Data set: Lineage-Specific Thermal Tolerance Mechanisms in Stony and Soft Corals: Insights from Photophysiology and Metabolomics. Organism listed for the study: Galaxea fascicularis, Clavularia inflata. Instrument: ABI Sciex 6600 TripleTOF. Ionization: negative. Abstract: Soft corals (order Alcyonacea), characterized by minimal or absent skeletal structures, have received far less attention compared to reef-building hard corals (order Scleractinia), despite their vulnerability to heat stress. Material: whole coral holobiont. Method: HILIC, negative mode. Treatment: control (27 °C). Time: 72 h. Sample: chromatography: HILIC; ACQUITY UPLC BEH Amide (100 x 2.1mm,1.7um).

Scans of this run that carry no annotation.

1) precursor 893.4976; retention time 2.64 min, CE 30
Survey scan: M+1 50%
379.1132/13
607.3362/24
843.5859/24
855.5149/16
857.5088/24
893.5066/999

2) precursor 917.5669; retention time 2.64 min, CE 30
633.3625/766
857.5355/405
881.5303/780
893.5129/331
914.5500/753
917.5769/999

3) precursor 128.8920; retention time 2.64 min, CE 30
128.8948/999

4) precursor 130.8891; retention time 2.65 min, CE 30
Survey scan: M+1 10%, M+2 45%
130.8880/999

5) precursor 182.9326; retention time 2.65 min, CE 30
61.9889/999
152.9303/483

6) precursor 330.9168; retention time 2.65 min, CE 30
214.9199/27
232.9230/44
258.9202/999

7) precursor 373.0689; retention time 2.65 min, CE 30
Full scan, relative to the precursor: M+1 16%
59.0166/101
65.9983/50
72.9912/66
107.0053/128
122.9986/51
141.0636/55
164.0728/99
166.0145/999
212.0521/34
212.0647/22
246.0460/73
275.0372/26
319.0717/41
319.0855/55

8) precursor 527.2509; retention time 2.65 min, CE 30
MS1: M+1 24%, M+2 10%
225.0076/12
527.2532/999

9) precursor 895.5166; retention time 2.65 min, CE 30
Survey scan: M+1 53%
379.1212/25
527.2504/50
607.3431/15
631.3328/41
857.5601/14
859.5173/7
895.5127/999

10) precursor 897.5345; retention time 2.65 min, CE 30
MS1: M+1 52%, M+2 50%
607.3438/7
625.3312/5
633.3441/7
861.5517/18
897.5399/999

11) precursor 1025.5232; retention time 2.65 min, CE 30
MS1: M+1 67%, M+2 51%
301.2212/7
315.1969/17
397.1347/14
673.3502/8
695.3290/11
713.3397/17
861.5633/12
897.5254/17
897.5571/22
971.5216/17
971.5558/25
1007.4791/7
1022.2697/7
1025.5311/999

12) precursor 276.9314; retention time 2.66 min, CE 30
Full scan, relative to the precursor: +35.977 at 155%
214.9136/182
240.9194/145
250.0406/196
258.9241/999

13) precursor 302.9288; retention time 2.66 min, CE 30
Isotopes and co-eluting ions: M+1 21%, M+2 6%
89.9697/999

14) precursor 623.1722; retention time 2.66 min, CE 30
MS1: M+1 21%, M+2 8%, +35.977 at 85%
87.9730/27
356.9792/27
356.9937/82
358.9807/164
359.0064/82
585.1957/280
585.2313/175
587.1934/999
587.2427/70
596.3297/600

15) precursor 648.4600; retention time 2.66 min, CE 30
201.1485/209
354.9855/13
464.3162/64
532.1700/8
533.1708/24
534.1587/41
534.1797/45
566.1978/33
610.1782/160
648.4589/999

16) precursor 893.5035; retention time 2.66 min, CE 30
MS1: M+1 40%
857.5278/110
893.5023/999

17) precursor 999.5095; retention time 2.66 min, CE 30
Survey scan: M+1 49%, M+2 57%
275.1997/16
289.1743/26
397.1321/34
669.3159/18
673.3318/12
687.3271/21
945.5251/49
963.5206/13
981.4962/18
999.5170/999

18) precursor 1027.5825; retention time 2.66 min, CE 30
276.2114/248
289.1743/188
315.1895/324
397.1342/386
415.1379/383
713.3394/162
971.5356/999
973.5333/534
973.5555/224
991.5516/209
1001.5193/280
1024.2937/212

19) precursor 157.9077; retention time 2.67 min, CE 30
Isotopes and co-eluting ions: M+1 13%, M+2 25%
61.9896/999
125.9253/35

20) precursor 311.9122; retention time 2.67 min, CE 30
110.9214/202
121.9433/211
157.9538/241
257.9131/999

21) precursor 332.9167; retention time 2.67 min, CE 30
144.8711/35
232.9131/60
258.9206/999
260.9210/250

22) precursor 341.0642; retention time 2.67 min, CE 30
97.0295/617
143.0262/999

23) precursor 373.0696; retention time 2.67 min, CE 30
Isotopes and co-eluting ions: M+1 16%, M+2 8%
59.0131/79
66.0000/50
166.0146/999
212.0583/120
221.0493/154
319.0833/222
319.1079/148
346.0934/115

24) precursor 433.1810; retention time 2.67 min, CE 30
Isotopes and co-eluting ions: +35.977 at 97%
59.0150/154
143.0707/240
379.1654/585
397.2509/400
397.2614/999

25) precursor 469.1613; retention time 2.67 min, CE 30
152.9969/85
199.9727/48
206.0454/294
379.1538/999

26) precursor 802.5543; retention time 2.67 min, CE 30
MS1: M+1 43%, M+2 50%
303.2233/34
750.5168/537
752.5297/430
752.5654/699
752.6097/107
784.5393/549
802.5632/999

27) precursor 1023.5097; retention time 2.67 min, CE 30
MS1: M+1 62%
297.1874/18
397.1363/51
415.1328/16
713.3240/78
969.5231/75
1023.5110/999

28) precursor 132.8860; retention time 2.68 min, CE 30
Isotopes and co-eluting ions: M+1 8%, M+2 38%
132.8721/200
132.8864/999
132.8980/133

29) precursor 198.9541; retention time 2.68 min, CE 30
43.0005/999
136.9350/198
162.9340/810
180.9425/228

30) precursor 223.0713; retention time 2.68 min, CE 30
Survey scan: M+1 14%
65.9972/266
66.0029/133
96.9587/645
99.0076/326
128.8921/929
149.0315/999
